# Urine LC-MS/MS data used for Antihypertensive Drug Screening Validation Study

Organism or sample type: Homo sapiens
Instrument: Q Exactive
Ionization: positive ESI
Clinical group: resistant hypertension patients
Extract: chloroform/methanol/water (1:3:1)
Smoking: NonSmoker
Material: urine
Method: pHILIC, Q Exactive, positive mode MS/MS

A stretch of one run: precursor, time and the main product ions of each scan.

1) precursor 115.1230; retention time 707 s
55.054 -> 0.36
57.057 -> 0.06
72.081 -> 1.00
74.097 -> 0.30
98.096 -> 0.06
115.123 -> 0.05

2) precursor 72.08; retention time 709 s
55.055 -> 0.31
56.050 -> 0.01
57.057 -> 0.16
72.081 -> 1.00

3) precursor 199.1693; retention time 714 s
53.002 -> 0.10
55.054 -> 0.14
69.070 -> 1.00
83.085 -> 0.03
111.116 -> 0.64

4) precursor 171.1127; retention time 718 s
55.054 -> 0.07
57.057 -> 0.10
72.045 -> 0.14
72.080 -> 0.06
84.081 -> 0.09
89.071 -> 0.09
100.111 -> 0.03
108.081 -> 0.15
111.091 -> 0.06
125.108 -> 1.00
171.113 -> 0.82

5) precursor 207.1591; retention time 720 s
55.054 -> 0.10
57.070 -> 0.25
89.059 -> 1.00
92.973 -> 0.05
101.096 -> 0.11
124.087 -> 0.10
133.086 -> 0.10
151.096 -> 0.11

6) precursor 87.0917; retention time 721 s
53.039 -> 0.15
58.066 -> 0.08
70.065 -> 1.00
87.092 -> 0.16

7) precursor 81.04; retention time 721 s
53.998 -> 0.28
54.034 -> 1.00

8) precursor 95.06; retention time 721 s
53.998 -> 0.87
54.034 -> 0.45
67.956 -> 0.03
68.050 -> 0.14
95.060 -> 1.00

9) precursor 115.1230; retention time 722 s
55.054 -> 0.38
57.057 -> 0.08
72.081 -> 1.00
74.097 -> 0.41
98.096 -> 0.05
115.123 -> 0.05

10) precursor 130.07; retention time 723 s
56.050 -> 0.05
57.053 -> 0.07
57.070 -> 0.05
71.061 -> 0.04
74.096 -> 0.05
83.061 -> 0.26
84.058 -> 0.21
84.063 -> 1.00
130.068 -> 0.19

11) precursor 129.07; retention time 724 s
56.050 -> 0.12
83.060 -> 1.00

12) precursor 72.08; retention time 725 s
55.055 -> 0.32
56.050 -> 0.03
57.057 -> 0.17
72.081 -> 1.00

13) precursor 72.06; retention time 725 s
53.039 -> 0.03
55.055 -> 1.00
56.050 -> 0.04
57.057 -> 0.56

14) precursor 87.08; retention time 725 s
53.039 -> 0.11
58.066 -> 0.07
70.065 -> 1.00

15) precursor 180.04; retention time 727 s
56.965 -> 1.00
97.991 -> 0.05
105.033 -> 0.09
116.002 -> 0.13

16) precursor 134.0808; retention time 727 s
72.081 -> 0.10
89.060 -> 0.03
91.058 -> 0.13
92.059 -> 1.00
134.081 -> 0.72

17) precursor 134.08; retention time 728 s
72.081 -> 0.09
91.058 -> 0.12
92.059 -> 1.00
134.082 -> 0.68

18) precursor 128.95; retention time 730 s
56.050 -> 0.12
83.061 -> 1.00

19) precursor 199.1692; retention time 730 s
53.002 -> 0.09
55.054 -> 0.15
69.070 -> 1.00
111.116 -> 0.60
125.108 -> 0.03

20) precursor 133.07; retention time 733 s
90.055 -> 0.50
91.058 -> 1.00

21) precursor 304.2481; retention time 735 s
53.002 -> 0.05
55.054 -> 0.11
69.070 -> 0.75
111.116 -> 1.00
199.168 -> 0.11

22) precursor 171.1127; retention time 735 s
55.054 -> 0.04
56.050 -> 0.07
57.057 -> 0.09
72.045 -> 0.19
72.080 -> 0.06
83.060 -> 0.03
84.045 -> 0.31
84.080 -> 0.10
89.071 -> 0.07
100.112 -> 0.07
108.081 -> 0.14
111.092 -> 0.04
125.108 -> 1.00
130.050 -> 0.11
171.113 -> 0.80

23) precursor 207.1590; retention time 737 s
55.055 -> 0.12
57.070 -> 0.35
89.059 -> 1.00
101.096 -> 0.07
124.087 -> 0.06
133.086 -> 0.09
141.957 -> 0.05
151.098 -> 0.10

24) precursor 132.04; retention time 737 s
87.055 -> 0.10
90.055 -> 1.00

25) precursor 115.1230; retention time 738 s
55.054 -> 0.33
57.057 -> 0.06
72.081 -> 1.00
74.097 -> 0.28
98.096 -> 0.07
115.124 -> 0.06

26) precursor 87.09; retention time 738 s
53.039 -> 0.13
58.065 -> 0.06
70.065 -> 1.00
87.092 -> 0.15

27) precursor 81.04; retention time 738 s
53.998 -> 0.33
54.034 -> 1.00

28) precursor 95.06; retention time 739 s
53.998 -> 0.84
54.034 -> 0.42
58.922 -> 0.03
68.050 -> 0.16
95.060 -> 1.00

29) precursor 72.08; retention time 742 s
55.055 -> 0.35
56.050 -> 0.02
57.058 -> 0.18
72.081 -> 1.00

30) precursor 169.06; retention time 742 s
62.982 -> 0.11
100.075 -> 0.03
123.055 -> 0.05
125.108 -> 0.10
128.954 -> 1.00
151.047 -> 0.03

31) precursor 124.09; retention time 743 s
50.542 -> 0.06
56.531 -> 0.05
64.308 -> 0.06
76.800 -> 0.06
83.061 -> 0.15
101.841 -> 0.07
102.185 -> 0.07
103.283 -> 0.06
124.087 -> 1.00

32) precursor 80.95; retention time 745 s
53.998 -> 0.25
54.034 -> 1.00
64.993 -> 0.03
80.948 -> 0.04

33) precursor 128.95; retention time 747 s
56.050 -> 0.12
62.982 -> 0.38
83.061 -> 1.00
88.076 -> 0.10

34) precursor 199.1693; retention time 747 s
53.002 -> 0.08
55.054 -> 0.14
69.070 -> 1.00
71.049 -> 0.03
83.085 -> 0.03
111.116 -> 0.64
125.106 -> 0.03

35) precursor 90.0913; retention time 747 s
57.057 -> 0.04
70.065 -> 0.10
72.080 -> 1.00
73.084 -> 0.04
90.091 -> 0.56

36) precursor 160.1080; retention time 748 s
55.054 -> 0.39
56.050 -> 0.21
59.049 -> 0.08
60.056 -> 0.10
72.081 -> 0.63
82.065 -> 0.07
82.993 -> 0.05
83.049 -> 0.09
94.997 -> 0.05
100.076 -> 0.55
101.060 -> 0.52
126.127 -> 0.09
160.108 -> 1.00

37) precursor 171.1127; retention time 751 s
55.054 -> 0.06
57.057 -> 0.07
72.045 -> 0.17
72.081 -> 0.04
84.081 -> 0.09
89.071 -> 0.04
100.112 -> 0.07
108.080 -> 0.08
111.092 -> 0.07
125.108 -> 1.00
154.087 -> 0.03
171.113 -> 0.86

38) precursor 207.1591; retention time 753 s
53.002 -> 0.04
55.054 -> 0.12
57.070 -> 0.25
70.961 -> 0.04
71.906 -> 0.05
73.065 -> 0.07
83.085 -> 0.06
89.060 -> 1.00
101.096 -> 0.10
107.070 -> 0.06
124.087 -> 0.06
133.086 -> 0.23
138.165 -> 0.05
151.096 -> 0.11

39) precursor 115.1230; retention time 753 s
55.054 -> 0.34
57.057 -> 0.06
72.081 -> 1.00
74.097 -> 0.26
98.096 -> 0.07
115.123 -> 0.06

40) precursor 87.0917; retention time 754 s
53.039 -> 0.13
58.065 -> 0.07
70.065 -> 1.00
87.092 -> 0.16

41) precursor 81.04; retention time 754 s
53.998 -> 0.19
54.034 -> 1.00

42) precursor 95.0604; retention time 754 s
53.998 -> 0.85
54.034 -> 0.49
68.050 -> 0.21
95.060 -> 1.00

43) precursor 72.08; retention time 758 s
53.039 -> 0.01
55.055 -> 0.33
56.050 -> 0.04
57.057 -> 0.16
72.081 -> 1.00

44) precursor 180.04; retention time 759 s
56.965 -> 1.00
97.991 -> 0.09
116.002 -> 0.18

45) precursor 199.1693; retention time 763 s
53.002 -> 0.09
55.054 -> 0.15
69.070 -> 1.00
84.080 -> 0.06
111.116 -> 0.75
125.106 -> 0.07

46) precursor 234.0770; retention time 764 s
62.929 -> 0.41
113.909 -> 0.04
144.993 -> 0.25
187.882 -> 1.00
210.900 -> 0.54
217.108 -> 0.06
234.078 -> 0.10

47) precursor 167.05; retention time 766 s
108.011 -> 0.22
126.022 -> 1.00

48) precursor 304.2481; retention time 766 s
53.002 -> 0.05
55.054 -> 0.11
69.070 -> 0.78
83.085 -> 0.03
111.116 -> 1.00
199.169 -> 0.12

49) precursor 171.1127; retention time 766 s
55.055 -> 0.10
57.057 -> 0.05
72.045 -> 0.28
72.080 -> 0.04
83.086 -> 0.04
84.081 -> 0.08
89.071 -> 0.09
100.112 -> 0.09
108.080 -> 0.14
111.092 -> 0.10
113.107 -> 0.03
125.108 -> 1.00
154.087 -> 0.04
171.113 -> 0.84

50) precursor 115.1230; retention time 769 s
55.055 -> 0.38
57.057 -> 0.07
72.081 -> 1.00
74.096 -> 0.27
98.097 -> 0.06
115.123 -> 0.07

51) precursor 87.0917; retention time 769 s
53.039 -> 0.11
58.065 -> 0.07
70.065 -> 1.00
87.092 -> 0.16
